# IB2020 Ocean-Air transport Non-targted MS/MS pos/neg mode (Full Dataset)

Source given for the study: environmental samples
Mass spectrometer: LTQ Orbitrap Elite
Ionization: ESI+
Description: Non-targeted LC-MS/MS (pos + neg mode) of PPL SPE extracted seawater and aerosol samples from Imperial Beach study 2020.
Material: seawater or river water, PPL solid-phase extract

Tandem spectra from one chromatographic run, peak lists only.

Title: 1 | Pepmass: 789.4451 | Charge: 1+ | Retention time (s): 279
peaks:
789.4423 100
789.5657 4
789.6240 3

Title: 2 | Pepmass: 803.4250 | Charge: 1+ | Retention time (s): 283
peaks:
363.1595 1
407.1850 1
437.2315 1
451.2090 1
481.2600 1
745.4048 2
746.4030 1
803.4221 100

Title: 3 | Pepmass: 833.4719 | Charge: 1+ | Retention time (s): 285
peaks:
833.4680 100
833.6652 3

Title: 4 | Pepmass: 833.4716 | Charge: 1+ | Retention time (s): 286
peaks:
481.2566 1
833.4684 100

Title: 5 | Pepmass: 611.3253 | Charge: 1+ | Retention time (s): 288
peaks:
610.3122 3
611.3234 100

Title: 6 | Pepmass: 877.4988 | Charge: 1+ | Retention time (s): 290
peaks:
877.4944 100
877.6417 3
877.7068 4

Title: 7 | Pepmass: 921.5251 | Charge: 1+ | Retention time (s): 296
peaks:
921.5208 100
921.6760 4
921.7493 4

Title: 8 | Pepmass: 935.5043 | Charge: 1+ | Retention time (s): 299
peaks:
363.1580 1
407.1869 2
451.2113 1
495.2369 1
935.4995 100

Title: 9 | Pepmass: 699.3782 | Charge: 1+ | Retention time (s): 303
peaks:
698.3635 21
699.3739 100

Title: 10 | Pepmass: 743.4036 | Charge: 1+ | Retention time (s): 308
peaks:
743.4009 100

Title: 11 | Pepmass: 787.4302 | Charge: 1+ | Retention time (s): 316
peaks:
67.0430 20
67.0656 17
70.8956 21
89.0587 45
133.0846 37
150.9603 19
257.2116 19
349.1814 34
393.2061 67
437.2318 100
464.2753 20
481.2557 71
525.2784 22
725.3547 22

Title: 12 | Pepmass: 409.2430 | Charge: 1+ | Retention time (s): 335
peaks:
365.1466 100
